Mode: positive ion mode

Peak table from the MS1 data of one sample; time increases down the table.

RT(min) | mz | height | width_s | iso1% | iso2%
7.56 | 391.281 | 2.3e1 | 4 | - | -
7.59 | 141.955 | 4.7e1 | 9 | - | -
7.61 | 297.078 | 3.7e1 | 21 | - | -
7.61 | 281.052 | 2.4e1 | 6 | - | -
7.62 | 227.123 | 7.0e1 | 3 | - | -
7.62 | 177.050 | 5.2e1 | 7 | - | -
7.62 | 119.955 | 3.0e1 | 3 | - | -
7.62 | 126.966 | 2.5e1 | 15 | - | -
7.64 | 142.991 | 3.5e1 | 6 | - | -
7.64 | 108.964 | 2.8e1 | 7 | - | -
7.64 | 141.982 | 3.3e1 | 6 | - | -
7.64 | 156.986 | 2.9e1 | 5 | - | -
7.64 | 118.963 | 2.7e1 | 4 | - | -
7.65 | 100.960 | 4.0e1 | 7 | - | -
7.66 | 106.907 | 2.5e1 | 14 | - | -
7.67 | 130.966 | 2.5e1 | 14 | - | -
7.67 | 243.885 | 2.3e1 | 7 | - | -
7.68 | 141.987 | 2.9e1 | 5 | - | -
7.68 | 176.956 | 2.4e1 | 12 | - | -
7.69 | 125.965 | 6.7e1 | 107 | - | -
7.69 | 182.961 | 6.7e1 | 87 | - | -
7.69 | 142.987 | 4.2e1 | 11 | - | -
7.69 | 313.197 | 4.2e1 | 4 | - | -
7.69 | 291.215 | 2.9e1 | 7 | - | -
7.69 | 128.955 | 2.8e1 | 5 | - | -
7.70 | 178.990 | 5.8e1 | 20 | - | -
7.70 | 156.992 | 2.8e1 | 5 | - | -
7.72 | 141.958 | 4.4e1 | 3 | - | -
7.75 | 112.516 | 2.5e1 | 8 | - | -
7.78 | 140.995 | 7.7e1 | 6 | - | -
7.79 | 111.519 | 3.9e1 | 5 | - | -
7.79 | 113.015 | 2.5e1 | 11 | - | -
7.80 | 186.977 | 7.4e1 | 6 | - | -
7.81 | 100.958 | 3.5e1 | 8 | - | -
7.82 | 133.930 | 4.1e1 | 31 | - | -
7.82 | 102.092 | 2.5e1 | 18 | - | -
7.82 | 184.926 | 2.4e1 | 7 | - | -
7.84 | 178.991 | 5.3e1 | 5 | - | -
7.86 | 297.081 | 3.0e1 | 10 | - | -
7.86 | 108.906 | 2.5e1 | 17 | - | -
7.86 | 139.987 | 8.0e1 | 128 | - | -
7.86 | 108.962 | 2.8e1 | 29 | - | -
7.88 | 156.989 | 3.3e1 | 4 | - | -
7.88 | 187.921 | 2.7e1 | 7 | - | -
7.88 | 391.285 | 2.6e1 | 7 | - | -
7.89 | 101.071 | 2.7e1 | 9 | - | -
7.89 | 112.517 | 2.5e1 | 7 | - | -
7.90 | 267.892 | 2.9e1 | 9 | - | -
7.90 | 135.969 | 2.4e1 | 16 | - | -
7.92 | 149.932 | 8.9e1 | 48 | - | -
7.93 | 178.988 | 5.1e1 | 5 | - | -
7.94 | 124.961 | 2.5e1 | 23 | - | -
7.94 | 149.988 | 2.3e1 | 3 | - | -
7.95 | 187.925 | 3.3e1 | 13 | - | -
7.95 | 174.955 | 3.2e1 | 16 | - | -
7.95 | 297.076 | 2.9e1 | 8 | - | -
7.95 | 153.962 | 2.7e1 | 5 | - | -
7.97 | 116.966 | 2.9e1 | 6 | - | -
7.97 | 153.957 | 3.1e1 | 12 | - | -
7.97 | 281.046 | 2.4e1 | 6 | - | -
7.98 | 182.963 | 5.5e1 | 8 | - | -
7.98 | 521.119 | 2.5e1 | 3 | 32 | -
7.99 | 100.959 | 3.3e1 | 4 | - | -
8.00 | 186.980 | 6.6e1 | 14 | - | -
8.00 | 119.959 | 3.4e1 | 25 | - | -
8.00 | 408.989 | 2.6e1 | 7 | - | -
8.00 | 185.925 | 2.4e1 | 7 | - | -
8.03 | 521.113 | 2.7e1 | 6 | - | -
8.03 | 391.281 | 2.4e1 | 16 | - | -
8.03 | 100.957 | 3.3e1 | 4 | - | -
8.05 | 149.022 | 4.0e1 | 4 | - | -
8.05 | 187.929 | 2.3e1 | 5 | - | -
8.06 | 128.952 | 2.8e1 | 26 | - | -
8.07 | 140.953 | 9.6e1 | 7 | - | -
8.07 | 141.957 | 5.4e1 | 22 | - | -
8.07 | 156.986 | 3.0e1 | 4 | - | -
8.07 | 297.084 | 2.6e1 | 6 | - | -
8.07 | 185.924 | 2.4e1 | 19 | - | -
8.08 | 297.080 | 3.0e1 | 4 | - | -
8.08 | 112.515 | 2.8e1 | 4 | - | -
8.09 | 243.884 | 3.2e1 | 34 | - | -
8.10 | 119.958 | 2.7e1 | 5 | - | -
8.11 | 142.990 | 4.5e1 | 20 | - | -
8.11 | 174.957 | 2.7e1 | 11 | - | -
8.12 | 186.976 | 8.1e1 | 6 | - | -
8.12 | 100.961 | 3.0e1 | 5 | - | -
8.13 | 116.967 | 3.4e1 | 5 | - | -
8.14 | 126.967 | 2.5e1 | 7 | - | -
8.15 | 184.925 | 2.5e1 | 16 | - | -
8.15 | 130.967 | 2.3e1 | 19 | - | -
8.18 | 112.961 | 2.3e1 | 12 | - | -
8.19 | 178.990 | 4.9e1 | 18 | - | -
8.19 | 156.991 | 3.1e1 | 6 | - | -
8.19 | 135.970 | 2.3e1 | 10 | - | -
8.19 | 186.978 | 7.4e1 | 18 | - | -
8.19 | 149.023 | 5.4e1 | 17 | - | -
8.20 | 481.230 | 6.1e1 | 5 | - | -
8.21 | 130.965 | 2.3e1 | 10 | - | -
8.22 | 140.952 | 1.0e2 | 47 | - | -
8.22 | 100.958 | 3.6e1 | 15 | - | -
8.23 | 140.994 | 7.8e1 | 25 | - | -
8.24 | 142.991 | 4.1e1 | 14 | - | -
8.24 | 141.991 | 2.5e1 | 6 | - | -
8.25 | 179.070 | 2.7e1 | 3 | - | -
8.26 | 141.954 | 4.3e1 | 13 | - | -
8.26 | 443.271 | 2.5e1 | 5 | - | -
8.27 | 178.990 | 5.2e1 | 15 | - | -
8.27 | 141.958 | 5.0e1 | 4 | - | -
8.27 | 158.154 | 3.1e1 | 9 | - | -
8.28 | 181.120 | 8.3e1 | 10 | - | -
8.28 | 236.093 | 4.2e1 | 5 | - | -
8.29 | 102.093 | 2.6e1 | 2 | - | -
8.30 | 187.923 | 3.4e1 | 16 | - | -
8.30 | 135.971 | 2.5e1 | 6 | - | -
8.30 | 153.957 | 2.4e1 | 4 | - | -
8.32 | 297.080 | 2.6e1 | 5 | - | -
8.35 | 128.951 | 3.2e1 | 9 | - | -
8.35 | 199.133 | 2.4e1 | 4 | - | -
8.35 | 116.960 | 2.6e1 | 4 | - | -
8.37 | 281.171 | 6.6e1 | 8 | - | -
8.37 | 297.144 | 2.4e1 | 4 | - | -
8.37 | 174.959 | 2.3e1 | 4 | - | -
8.39 | 140.994 | 9.5e1 | 29 | - | -
8.39 | 102.506 | 3.3e1 | 56 | - | -
8.39 | 119.958 | 3.3e1 | 20 | - | -
8.40 | 124.962 | 2.5e1 | 11 | - | -
8.45 | 281.168 | 6.4e1 | 4 | - | -
8.45 | 184.921 | 2.6e1 | 6 | - | -
8.46 | 156.990 | 2.9e1 | 9 | - | -
8.46 | 135.969 | 2.6e1 | 12 | - | -
8.46 | 100.955 | 3.1e1 | 7 | - | -
8.46 | 113.014 | 2.8e1 | 3 | - | -
8.47 | 101.073 | 3.2e1 | 28 | - | -
8.47 | 391.285 | 2.4e1 | 5 | - | -
8.48 | 142.986 | 4.1e1 | 3 | - | -
8.48 | 297.076 | 3.1e1 | 7 | - | -
8.48 | 313.905 | 2.6e1 | 8 | - | -
8.49 | 113.964 | 5.5e1 | 59 | - | -
8.49 | 174.958 | 3.0e1 | 4 | - | -
8.50 | 100.961 | 3.0e1 | 4 | - | -
8.51 | 186.975 | 7.6e1 | 2 | - | -
8.51 | 141.985 | 4.1e1 | 4 | - | -
8.52 | 141.956 | 5.2e1 | 16 | - | -
8.54 | 125.965 | 6.4e1 | 39 | - | -
8.54 | 185.922 | 2.6e1 | 6 | - | -
8.54 | 102.127 | 2.6e1 | 15 | - | -
8.54 | 267.891 | 2.3e1 | 7 | - | -
8.57 | 187.922 | 3.1e1 | 8 | - | -
8.57 | 142.989 | 4.3e1 | 7 | - | -
8.58 | 149.022 | 4.7e1 | 17 | - | -
8.60 | 114.956 | 3.5e1 | 16 | - | -
8.61 | 153.958 | 2.8e1 | 73 | - | -
8.61 | 157.998 | 2.4e1 | 6 | - | -
8.61 | 116.961 | 2.4e1 | 5 | - | -
8.63 | 391.283 | 2.5e1 | 3 | - | -
8.63 | 176.955 | 2.3e1 | 6 | - | -
8.63 | 221.177 | 3.1e1 | 5 | - | -
8.65 | 288.286 | 2.4e1 | 4 | - | -
8.66 | 184.924 | 2.6e1 | 12 | - | -
8.68 | 100.958 | 3.7e1 | 21 | - | -
8.68 | 281.053 | 2.7e1 | 6 | - | -
8.69 | 141.983 | 3.8e1 | 9 | - | -
8.70 | 186.978 | 7.1e1 | 11 | - | -
8.71 | 133.975 | 5.5e1 | 11 | - | -
8.71 | 119.957 | 3.6e1 | 6 | - | -
8.72 | 139.989 | 7.0e1 | 4 | - | -
8.72 | 174.957 | 3.3e1 | 10 | - | -
8.72 | 488.655 | 2.7e1 | 7 | - | -
8.74 | 177.053 | 5.4e1 | 40 | - | -
8.74 | 149.025 | 4.6e1 | 7 | - | -
8.75 | 288.288 | 4.4e1 | 10 | - | -
8.76 | 140.992 | 8.2e1 | 5 | - | -
8.78 | 141.962 | 5.6e1 | 4 | - | -
8.78 | 133.930 | 3.7e1 | 40 | - | -
8.79 | 119.958 | 3.3e1 | 38 | - | -
8.80 | 114.074 | 2.4e1 | 5 | - | -
8.82 | 178.991 | 5.1e1 | 20 | - | -
8.82 | 124.961 | 2.8e1 | 30 | - | -
8.82 | 185.923 | 2.5e1 | 15 | - | -
8.84 | 112.515 | 2.4e1 | 9 | - | -
8.84 | 128.949 | 2.4e1 | 15 | - | -
8.85 | 114.959 | 3.4e1 | 9 | - | -
8.86 | 113.014 | 2.6e1 | 6 | - | -
8.87 | 186.979 | 7.4e1 | 11 | - | -
8.89 | 187.921 | 2.6e1 | 9 | - | -
8.90 | 391.285 | 2.4e1 | 6 | - | -
8.90 | 297.078 | 3.5e1 | 22 | - | -
8.90 | 184.926 | 2.7e1 | 3 | - | -
8.91 | 243.881 | 3.8e1 | 15 | - | -
8.91 | 108.515 | 2.7e1 | 50 | - | -
8.92 | 106.906 | 2.6e1 | 21 | - | -
8.92 | 126.966 | 2.4e1 | 5 | - | -
8.93 | 100.956 | 4.1e1 | 4 | - | -
8.95 | 140.949 | 6.4e1 | 4 | - | -
8.96 | 135.927 | 2.7e1 | 14 | - | -
8.97 | 245.882 | 2.4e1 | 4 | - | -
8.99 | 133.974 | 4.8e1 | 22 | - | -
8.99 | 289.290 | 2.8e1 | 9 | - | -
8.99 | 126.970 | 2.5e1 | 3 | - | -
8.99 | 116.968 | 2.3e1 | 5 | - | -
9.01 | 140.992 | 8.5e1 | 10 | - | -
9.01 | 186.978 | 7.5e1 | 7 | - | -
9.01 | 141.981 | 3.6e1 | 4 | - | -
9.01 | 108.906 | 2.7e1 | 27 | - | -
9.02 | 125.965 | 6.1e1 | 63 | - | -
9.03 | 182.961 | 6.5e1 | 33 | - | -
9.03 | 101.072 | 4.1e1 | 22 | - | -
9.03 | 133.931 | 3.4e1 | 14 | - | -
9.05 | 156.989 | 3.3e1 | 21 | - | -
9.05 | 128.954 | 2.6e1 | 7 | - | -
9.06 | 482.662 | 3.3e1 | 15 | - | -
9.07 | 481.663 | 1.0e2 | 24 | 29 | -
9.10 | 140.994 | 9.4e1 | 20 | - | -
9.10 | 113.015 | 2.7e1 | 6 | - | -
9.10 | 245.881 | 2.6e1 | 7 | - | -
9.12 | 112.518 | 2.5e1 | 3 | - | -
9.12 | 135.972 | 2.4e1 | 10 | - | -
9.12 | 174.958 | 2.7e1 | 8 | - | -
9.13 | 482.163 | 5.6e1 | 17 | - | -
9.15 | 186.979 | 7.3e1 | 10 | - | -
9.15 | 172.170 | 2.4e1 | 10 | - | -
9.18 | 113.962 | 4.6e1 | 6 | - | -
9.18 | 156.985 | 3.1e1 | 7 | - | -
9.18 | 243.885 | 4.9e1 | 7 | - | -
9.18 | 277.178 | 3.4e1 | 10 | - | -
9.20 | 141.983 | 3.7e1 | 8 | - | -
9.21 | 297.082 | 3.0e1 | 17 | - | -
9.22 | 102.126 | 2.5e1 | 8 | - | -
9.23 | 174.954 | 2.9e1 | 7 | - | -
9.24 | 106.905 | 3.0e1 | 6 | - | -
9.25 | 140.952 | 8.7e1 | 22 | - | -
9.25 | 156.990 | 3.3e1 | 10 | - | -
9.26 | 186.980 | 7.0e1 | 8 | - | -
9.29 | 135.927 | 2.8e1 | 39 | - | -
9.29 | 108.516 | 2.7e1 | 3 | - | -
9.29 | 316.275 | 2.8e1 | 4 | - | -
9.32 | 141.956 | 4.1e1 | 19 | - | -
9.33 | 176.956 | 2.5e1 | 5 | - | -
9.33 | 128.953 | 2.4e1 | 14 | - | -
9.34 | 391.284 | 2.7e1 | 9 | - | -
9.34 | 102.128 | 2.4e1 | 30 | - | -
9.35 | 147.933 | 1.0e2 | 220 | - | -
9.35 | 243.880 | 5.1e1 | 20 | - | -
9.38 | 142.989 | 3.8e1 | 12 | - | -
9.39 | 154.967 | 6.0e1 | 12 | - | -
9.39 | 327.007 | 2.5e1 | 4 | - | -
9.40 | 158.962 | 5.6e1 | 32 | - | -
9.40 | 140.951 | 7.1e1 | 29 | - | -
9.40 | 185.921 | 2.4e1 | 12 | - | -
9.41 | 149.024 | 4.4e1 | 9 | - | -
9.41 | 124.961 | 2.9e1 | 24 | - | -
9.42 | 135.969 | 2.8e1 | 54 | - | -
9.43 | 140.989 | 9.3e1 | 5 | - | -
9.44 | 327.000 | 2.5e1 | 7 | - | -
9.48 | 149.932 | 9.5e1 | 83 | - | -
9.49 | 141.983 | 4.5e1 | 6 | - | -
9.50 | 140.954 | 6.9e1 | 6 | - | -
9.50 | 178.991 | 4.0e1 | 7 | - | -
9.50 | 186.981 | 7.0e1 | 10 | - | -
9.51 | 106.906 | 2.6e1 | 12 | - | -
9.52 | 288.286 | 4.1e1 | 6 | - | -
9.53 | 317.282 | 3.3e1 | 9 | - | -
9.55 | 133.930 | 3.3e1 | 24 | - | -
9.55 | 185.921 | 2.5e1 | 9 | - | -
9.56 | 133.933 | 2.9e1 | 6 | - | -
9.56 | 188.974 | 2.5e1 | 4 | - | -
9.58 | 245.876 | 2.6e1 | 4 | - | -
9.61 | 297.084 | 3.0e1 | 5 | - | -
9.61 | 113.015 | 2.8e1 | 16 | - | -
9.63 | 141.957 | 3.5e1 | 7 | - | -
9.64 | 156.989 | 3.2e1 | 9 | - | -
9.66 | 174.961 | 2.4e1 | 7 | - | -
9.67 | 101.071 | 4.5e1 | 28 | - | -
9.67 | 133.929 | 3.7e1 | 3 | - | -
9.67 | 176.953 | 2.5e1 | 15 | - | -
9.68 | 621.263 | 2.8e1 | 6 | - | -
9.68 | 245.881 | 2.6e1 | 11 | - | -
9.68 | 185.995 | 2.4e1 | 4 | - | -
9.69 | 210.191 | 3.9e1 | 11 | - | -
9.69 | 187.922 | 2.8e1 | 12 | - | -
9.70 | 297.079 | 3.1e1 | 6 | - | -
9.70 | 210.190 | 2.9e1 | 6 | - | -
9.71 | 111.519 | 9.8e1 | 2 | - | -
9.71 | 139.987 | 7.8e1 | 63 | - | -
9.71 | 113.014 | 5.7e1 | 2 | - | -
9.71 | 112.516 | 4.7e1 | 4 | - | -
9.71 | 135.115 | 3.1e1 | 7 | - | -
9.72 | 156.993 | 2.3e1 | 3 | - | -
9.72 | 186.977 | 6.9e1 | 5 | - | -
9.72 | 113.964 | 4.8e1 | 57 | - | -
9.73 | 186.005 | 3.5e1 | 4 | - | -
9.74 | 140.994 | 9.4e1 | 15 | - | -
9.74 | 243.881 | 6.0e1 | 14 | - | -
9.74 | 129.126 | 2.4e1 | 9 | - | -
9.75 | 178.988 | 4.1e1 | 12 | - | -
9.76 | 142.988 | 3.7e1 | 14 | - | -
9.76 | 133.930 | 3.1e1 | 10 | - | -
9.77 | 116.958 | 2.6e1 | 3 | - | -
9.77 | 391.285 | 2.4e1 | 5 | - | -
9.78 | 621.258 | 3.7e1 | 8 | - | -
9.80 | 187.922 | 2.9e1 | 14 | - | -
9.81 | 140.990 | 1.0e2 | 9 | - | -
9.82 | 316.280 | 8.3e1 | 7 | - | -
9.82 | 158.964 | 4.3e1 | 7 | - | -
9.83 | 156.985 | 2.9e1 | 3 | - | -
9.83 | 129.129 | 2.5e1 | 5 | - | -
9.83 | 108.514 | 3.0e1 | 30 | - | -
9.86 | 186.979 | 6.9e1 | 17 | - | -
9.86 | 243.885 | 5.8e1 | 7 | - | -
9.87 | 141.956 | 3.6e1 | 4 | - | -
9.87 | 119.958 | 2.9e1 | 25 | - | -
9.88 | 114.958 | 3.9e1 | 16 | - | -
9.88 | 108.909 | 2.7e1 | 5 | - | -
9.89 | 210.190 | 4.1e1 | 3 | - | -
9.89 | 415.209 | 3.2e1 | 7 | - | -
9.89 | 106.907 | 2.4e1 | 37 | - | -
9.89 | 182.961 | 7.4e1 | 78 | - | -
9.90 | 621.271 | 2.7e1 | 10 | - | -
9.93 | 153.126 | 4.7e1 | 27 | - | -
9.94 | 153.128 | 4.7e1 | 5 | - | -
9.94 | 319.297 | 3.6e1 | 12 | - | -
9.94 | 186.001 | 2.9e1 | 7 | - | -
9.94 | 124.960 | 2.8e1 | 8 | - | -
9.94 | 114.957 | 3.7e1 | 63 | - | -
9.94 | 153.959 | 2.7e1 | 12 | - | -
9.94 | 621.260 | 2.4e1 | 9 | - | -
9.95 | 100.958 | 3.8e1 | 16 | - | -
9.97 | 102.506 | 2.8e1 | 6 | - | -
9.97 | 174.954 | 2.4e1 | 4 | - | -
9.98 | 154.966 | 5.5e1 | 55 | - | -
9.99 | 191.177 | 1.0e2 | 28 | - | -
9.99 | 156.990 | 2.8e1 | 24 | - | -
10.00 | 338.231 | 3.0e1 | 8 | - | -
10.03 | 121.100 | 2.3e1 | 10 | - | -
10.04 | 135.115 | 7.9e1 | 26 | - | -
10.04 | 353.209 | 7.1e1 | 3 | - | -
10.04 | 111.117 | 6.8e1 | 11 | 14 | -
10.04 | 116.967 | 2.4e1 | 3 | - | -
10.04 | 129.128 | 2.3e1 | 5 | - | -
10.05 | 133.931 | 3.8e1 | 42 | - | -
10.05 | 346.288 | 5.3e1 | 12 | - | -
10.06 | 154.964 | 5.0e1 | 5 | - | -
10.06 | 254.216 | 4.2e1 | 21 | - | -
10.07 | 367.142 | 3.5e1 | 13 | - | -
10.07 | 297.091 | 3.3e1 | 5 | - | -
10.08 | 101.506 | 1.0e2 | 528 | - | -
10.08 | 415.204 | 3.1e1 | 4 | - | -
10.08 | 113.014 | 2.8e1 | 21 | - | -
10.08 | 187.923 | 2.5e1 | 15 | - | -
10.08 | 281.048 | 2.4e1 | 11 | - | -
10.08 | 293.210 | 2.3e1 | 6 | - | -
10.09 | 158.962 | 4.4e1 | 17 | - | -
10.10 | 142.989 | 4.0e1 | 14 | - | -
10.10 | 116.961 | 3.2e1 | 5 | - | -
10.11 | 141.984 | 4.1e1 | 7 | - | -
10.11 | 338.236 | 3.0e1 | 7 | - | -
10.11 | 140.952 | 6.3e1 | 23 | - | -
10.11 | 139.989 | 6.2e1 | 6 | - | -
10.12 | 141.956 | 4.2e1 | 11 | - | -
10.12 | 135.970 | 3.0e1 | 6 | - | -
10.13 | 318.295 | 9.8e1 | 17 | - | -
10.14 | 199.168 | 3.5e1 | 25 | - | -
10.14 | 391.283 | 2.3e1 | 4 | - | -
10.15 | 178.991 | 3.9e1 | 17 | - | -
10.15 | 124.963 | 2.5e1 | 17 | - | -
10.16 | 119.958 | 2.6e1 | 6 | - | -
10.16 | 353.204 | 6.6e1 | 8 | - | -
10.16 | 476.274 | 3.8e1 | 7 | - | -
10.16 | 293.202 | 2.3e1 | 5 | - | -
10.17 | 316.316 | 2.5e1 | 4 | - | -
10.17 | 415.203 | 2.4e1 | 6 | - | -
10.18 | 518.320 | 5.5e1 | 4 | - | -
10.18 | 319.302 | 2.7e1 | 12 | - | -
10.18 | 415.210 | 2.6e1 | 11 | - | -
10.19 | 140.949 | 5.5e1 | 10 | - | -
10.22 | 101.070 | 5.4e1 | 28 | - | -
10.22 | 140.994 | 9.5e1 | 12 | - | -
10.22 | 297.233 | 2.6e1 | 6 | - | -
10.23 | 100.955 | 4.0e1 | 5 | - | -
10.24 | 367.142 | 2.8e1 | 5 | - | -
10.25 | 318.298 | 8.8e1 | 5 | - | -
10.25 | 346.289 | 3.6e1 | 8 | - | -
10.25 | 174.957 | 2.8e1 | 21 | - | -
10.26 | 181.120 | 7.0e1 | 25 | - | -
10.27 | 367.139 | 3.3e1 | 15 | - | -
10.27 | 338.232 | 2.9e1 | 7 | - | -
10.27 | 135.970 | 2.7e1 | 13 | - | -
10.27 | 319.305 | 2.3e1 | 5 | - | -
10.28 | 353.199 | 4.9e1 | 6 | - | -
10.28 | 119.959 | 2.7e1 | 19 | - | -
10.29 | 124.962 | 2.9e1 | 19 | - | -
10.30 | 100.960 | 3.4e1 | 5 | - | -
10.30 | 102.127 | 2.8e1 | 13 | - | -
10.31 | 354.277 | 4.0e1 | 16 | - | -
10.33 | 140.952 | 6.6e1 | 6 | - | -
10.34 | 178.988 | 4.5e1 | 24 | - | -
10.34 | 297.080 | 2.7e1 | 7 | - | -
10.35 | 293.208 | 4.6e1 | 8 | - | -
10.35 | 113.964 | 4.6e1 | 41 | - | -
10.35 | 359.232 | 3.2e1 | 10 | - | -
